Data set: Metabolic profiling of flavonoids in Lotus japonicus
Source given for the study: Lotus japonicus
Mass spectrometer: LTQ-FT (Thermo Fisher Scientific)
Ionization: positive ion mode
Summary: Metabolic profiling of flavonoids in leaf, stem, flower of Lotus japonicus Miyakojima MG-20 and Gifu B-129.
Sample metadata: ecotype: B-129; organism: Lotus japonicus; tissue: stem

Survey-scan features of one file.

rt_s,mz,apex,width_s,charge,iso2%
2828,266.232,4.4e4,8,-,-
2828,271.188,2.4e4,7,-,-
2828,1080.558,2.3e4,9,-,-
2829,380.032,2.3e4,20,-,-
2831,376.038,6.8e4,14,-,-
2832,562.843,1.8e4,23,-,-
2833,563.103,8.8e4,15,-,-
2833,959.520,4.7e4,19,-,-
2833,271.188,2.5e4,12,-,-
2834,266.232,4.6e4,18,-,-
2835,960.524,2.3e4,19,-,-
2836,610.265,1.0e5,6,-,-
2836,818.917,2.8e4,3,-,-
2836,989.343,3.3e4,11,1,24
2836,1024.380,3.1e4,11,1,-
2837,562.334,2.0e4,4,-,-
2838,1105.542,2.3e4,13,-,-
2838,564.106,4.0e4,10,-,-
2841,376.038,7.6e4,15,-,-
2842,378.035,7.1e4,20,-,-
2843,1139.607,3.1e4,8,-,-
2844,643.243,4.7e4,11,1,-
2844,380.032,2.4e4,32,-,-
2844,647.194,2.1e4,12,-,-
2844,625.213,3.1e4,12,1,-
2844,550.849,2.2e4,10,-,-
2844,686.265,1.8e4,10,-,-
2845,235.180,1.9e4,6,-,-
2846,814.970,2.5e4,3,-,-
2847,857.343,1.8e4,10,-,-
2849,1127.689,2.0e4,6,-,-
2850,207.158,9.8e4,6,-,-
2852,1140.610,4.0e4,6,-,-
2852,249.206,4.5e4,12,-,-
2853,266.232,4.4e4,4,1,-
2854,1006.391,8.9e4,12,1,19
2854,971.354,8.3e4,12,1,23
2855,1011.347,2.1e4,13,1,-
2858,854.438,1.1e5,11,1,12
2858,859.393,5.0e4,12,1,13
2858,801.390,1.6e4,7,-,-
2860,816.960,3.1e4,5,-,-
2860,818.959,2.4e4,6,-,-
2860,249.206,4.3e4,9,-,-
2861,562.334,2.2e4,46,-,-
2863,304.641,1.7e4,25,-,-
2864,266.232,4.2e4,15,-,-
2864,235.180,1.7e4,7,-,-
2868,602.259,2.8e4,12,-,-
2868,674.338,2.3e4,11,-,-
2869,607.215,3.0e4,14,-,-
2869,549.212,2.2e4,13,-,-
2870,607.204,2.7e4,2,-,-
2872,611.288,2.6e4,6,-,-
2873,840.328,7.2e4,11,1,-
2873,266.232,5.3e4,6,-,-
2874,805.291,3.0e4,15,1,-
2875,376.038,7.5e4,14,-,-
2876,551.341,2.8e4,3,-,-
2876,249.206,4.6e4,14,1,-
2876,271.188,2.7e4,10,-,-
2876,380.032,2.2e4,11,-,-
2877,1139.599,6.3e4,4,-,-
2877,818.910,3.1e4,2,-,-
2877,649.287,3.4e4,11,-,-
2877,510.254,2.9e4,9,-,-
2877,651.302,2.3e4,11,1,-
2877,235.180,1.6e4,5,-,-
2878,376.038,6.9e4,31,-,-
2880,378.035,7.0e4,11,-,-
2880,562.843,1.7e4,32,-,-
2881,811.418,5.6e4,603,-,-
2881,380.032,2.5e4,48,-,-
2881,815.991,2.0e4,80,-,-
2882,249.206,4.5e4,8,1,-
2883,266.232,4.3e4,10,-,-
2884,377.039,4.8e4,3,-,-
2885,465.175,2.6e4,11,-,-
2886,550.848,2.0e4,17,-,-
2886,1139.606,2.8e4,4,-,-
2887,1249.620,2.6e4,13,1,38
2887,894.338,1.8e4,14,-,-
2887,1127.690,1.6e4,31,-,-
2891,378.035,6.3e4,11,-,-
2891,860.297,2.7e4,10,1,-
2891,825.260,1.7e4,11,-,-
2893,266.232,4.6e4,9,-,-
2893,249.206,4.3e4,7,-,-
2895,900.495,5.9e4,12,-,-
2896,840.328,6.9e4,14,1,-
2896,805.291,5.1e4,11,1,-
2896,1059.500,3.8e4,14,1,-
2896,562.334,2.0e4,14,2,-
2896,562.843,1.8e4,40,2,-
2897,551.351,3.6e4,299,-,-
2897,814.965,2.6e4,4,-,-
2897,901.498,2.9e4,11,1,-
2897,1101.655,2.3e4,7,-,-
2899,517.134,6.4e4,12,1,-
2899,845.283,1.7e4,12,-,-
2902,540.611,2.8e4,3,-,-
2903,378.035,6.3e4,6,-,-
2904,1126.642,4.8e4,3,-,-
2906,266.232,4.1e4,10,-,-
2906,611.288,2.5e4,13,-,-
2906,959.520,3.0e4,11,1,-
2908,249.206,3.8e4,6,1,-
2908,271.188,2.1e4,4,-,-
2908,235.180,1.9e4,7,-,-
2909,378.035,6.3e4,7,-,-
2910,376.038,7.5e4,16,-,-
2911,551.340,2.8e4,3,-,-
2911,562.334,2.2e4,18,-,-
2911,550.848,2.2e4,23,-,-
2913,266.232,3.9e4,7,-,-
2913,249.206,3.8e4,6,-,-
2916,1140.618,4.3e4,5,-,-
2917,1109.662,2.0e4,8,-,-
2919,271.188,2.5e4,12,-,-
2920,378.035,6.4e4,8,-,-
2920,266.232,4.4e4,8,-,-
2921,595.790,2.6e4,12,1,-
2921,943.525,2.5e4,12,1,-
2922,1213.560,3.6e4,10,1,-
2922,925.516,1.8e4,11,1,-
2923,810.391,9.0e4,3,-,-
2923,377.042,4.8e4,3,-,-
2923,816.967,2.3e4,3,-,-
2929,816.963,1.8e4,3,-,-
2932,376.038,6.7e4,9,-,-
2932,378.035,6.1e4,9,-,-
2932,271.188,2.5e4,8,-,-
2932,570.334,2.6e4,5,-,-
2933,266.232,4.5e4,7,-,-
2933,811.919,2.2e4,70,-,-
2933,480.984,1.8e4,5,-,-
2938,818.911,1.7e4,4,-,-
2938,271.188,2.2e4,5,-,-
2940,235.180,1.8e4,8,-,-
2941,810.391,7.5e4,2,-,-
2941,610.274,6.7e4,5,-,-
2941,551.340,1.7e4,6,-,-
2941,378.035,6.5e4,8,1,-
2941,266.232,4.4e4,6,-,-
2941,550.848,2.2e4,39,-,-
2944,570.328,2.2e4,3,-,-
2944,562.334,2.1e4,36,-,-
2944,833.298,2.0e4,13,-,-
2945,378.035,6.3e4,8,-,-
2945,752.333,3.1e4,12,1,-
2946,1140.606,4.9e4,3,-,-
2946,551.846,1.7e4,5,-,-
2948,376.038,6.6e4,16,-,-
2949,249.206,3.9e4,10,-,-
2949,380.025,6.4e4,8,-,-
2951,728.239,2.0e4,11,1,-
2953,271.188,2.6e4,6,-,-
2954,249.206,4.2e4,4,-,-
2954,1191.578,1.9e4,12,-,-
2955,543.147,2.9e4,13,-,-
2955,760.338,1.8e4,10,-,-
2958,376.038,7.0e4,13,-,-
2958,249.206,4.2e4,7,1,-
2960,563.139,2.9e4,10,1,-
2961,378.035,6.7e4,10,1,-
2961,1110.381,4.3e4,14,1,20
2961,1075.344,4.3e4,16,1,-
2961,995.481,3.0e4,11,1,-
2961,562.843,1.8e4,40,-,-
2962,486.751,3.5e4,12,2,-
2962,602.259,2.2e4,9,1,-
2962,974.473,2.1e4,9,1,-
2963,271.188,2.6e4,9,-,-
2963,207.161,8.1e4,3,-,-
2963,563.123,6.4e4,3,-,-
2964,633.292,5.1e4,16,1,-
2964,827.442,1.8e4,11,-,-
2965,1126.686,7.6e4,218,-,-
2966,374.557,1.7e4,317,-,-
2967,707.437,2.0e4,13,1,-
2967,570.332,2.8e4,3,-,-
2968,883.469,6.7e4,17,-,-
2968,521.165,5.4e4,16,-,-
2968,266.232,4.7e4,10,-,-
2968,249.206,4.3e4,7,-,-
2968,271.188,2.9e4,5,-,-
2968,550.849,2.5e4,22,-,-
2968,439.357,3.2e4,17,-,-
2968,525.358,2.3e4,15,-,-
2968,802.316,1.7e4,11,-,-
2969,719.400,6.0e4,14,-,-
2969,942.514,3.8e4,18,-,-
2970,1125.621,7.2e4,4,-,-
2970,737.411,5.8e4,14,1,-
2970,261.380,2.3e4,7,-,-
2970,533.753,2.0e4,11,-,-
2971,884.472,3.4e4,17,-,-
2971,380.032,2.7e4,54,-,-
2971,720.404,2.6e4,14,-,-
2971,597.379,2.5e4,15,1,-
